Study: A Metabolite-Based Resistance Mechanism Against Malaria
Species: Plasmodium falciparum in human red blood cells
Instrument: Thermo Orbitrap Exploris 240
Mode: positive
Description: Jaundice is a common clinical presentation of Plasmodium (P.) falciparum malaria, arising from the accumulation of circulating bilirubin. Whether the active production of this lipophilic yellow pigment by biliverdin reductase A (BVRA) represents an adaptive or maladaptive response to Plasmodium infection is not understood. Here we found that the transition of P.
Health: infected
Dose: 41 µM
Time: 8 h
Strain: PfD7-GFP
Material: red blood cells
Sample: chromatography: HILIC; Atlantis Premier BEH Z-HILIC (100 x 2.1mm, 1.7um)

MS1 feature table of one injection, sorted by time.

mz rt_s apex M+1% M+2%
403.2318 44 2.4e5 21 -
448.2896 44 2.0e5 20 -
750.4053 44 9.9e4 45 40
463.1298 44 7.2e4 - -
593.4407 44 7.0e4 59 -
549.4148 44 6.1e4 - -
441.1877 44 6.0e4 - -
579.4250 44 5.9e4 102 -
645.4642 44 5.6e4 - -
480.1562 44 5.6e4 - -
681.9945 44 5.4e4 - -
535.3991 44 5.4e4 50 -
685.4341 44 5.3e4 - -
364.3414 45 3.5e5 22 -
355.2811 45 2.3e5 16 -
512.4146 45 1.8e5 34 -
408.3675 45 1.6e5 24 -
556.4406 45 1.6e5 31 -
600.4668 45 1.5e5 27 -
585.2693 45 1.4e5 41 -
584.2615 45 1.4e5 - -
425.2137 45 1.2e5 - -
422.3638 45 1.2e5 - -
377.3254 45 1.0e5 - -
406.2790 45 9.3e4 - -
615.4537 45 8.2e4 48 -
637.4670 45 7.4e4 71 -
571.4277 45 7.1e4 46 -
267.1715 45 7.1e4 - -
392.3365 45 6.6e4 - -
532.3831 45 6.5e4 - -
659.4799 45 6.5e4 75 -
623.4512 45 6.5e4 64 -
361.2215 45 6.1e4 - -
557.4123 45 6.0e4 68 -
584.4719 45 5.9e4 - -
507.3680 45 5.4e4 - -
488.3572 45 5.3e4 - -
319.2836 46 3.7e5 16 -
380.3362 46 3.3e5 20 -
371.2549 46 2.3e5 25 -
424.3624 46 2.2e5 24 -
468.3885 46 1.9e5 26 -
438.3780 46 1.6e5 - -
308.2789 46 1.5e5 - -
348.3102 46 1.4e5 - -
325.2003 46 1.3e5 - -
151.0961 46 1.3e5 - -
352.3051 46 1.1e5 - -
366.3204 46 1.1e5 - -
394.3331 46 1.1e5 - -
322.2946 46 1.1e5 - -
364.3050 46 8.7e4 - -
305.2680 46 8.3e4 - -
644.4929 46 8.2e4 - -
291.2524 46 8.1e4 - -
296.2578 46 7.8e4 - -
363.3096 46 6.8e4 - -
273.2209 46 6.7e4 - -
422.3830 46 6.6e4 - -
280.2629 46 5.5e4 - -
274.1460 46 5.4e4 - -
460.2684 47 4.7e5 30 -
432.2371 47 3.9e5 23 -
294.2269 47 3.0e5 - -
277.2004 47 2.2e5 - -
415.2107 47 1.9e5 30 -
171.1376 47 1.6e5 - -
322.2581 47 1.4e5 - -
359.1593 47 1.3e5 - -
500.3783 47 8.7e4 - -
386.2529 47 8.5e4 - -
301.1541 47 8.2e4 - -
368.2635 47 7.8e4 - -
343.1280 47 7.4e4 - -
661.1550 47 7.0e4 45 -
435.2116 47 7.0e4 - -
338.2531 47 6.9e4 - -
389.1700 47 6.7e4 - -
298.2735 47 6.0e4 - -
678.1813 47 5.3e4 - -
254.1019 48 4.3e5 12 -
269.1280 48 3.7e5 18 -
547.2177 48 2.4e5 37 -
442.3365 48 2.2e5 24 -
178.0859 48 1.5e5 - -
208.0964 48 1.4e5 - -
271.1073 48 1.3e5 - -
293.1953 48 1.1e5 - -
311.1847 48 8.9e4 - -
310.2219 48 8.8e4 - -
384.2948 49 3.0e5 19 -
392.2172 49 2.2e5 28 -
255.1123 49 2.0e5 - -
625.1772 49 1.8e5 45 63
369.1413 49 1.8e5 - -
391.1856 49 9.9e4 - -
198.1121 49 9.5e4 - -
624.1695 49 9.1e4 - -
367.2682 49 8.8e4 - -
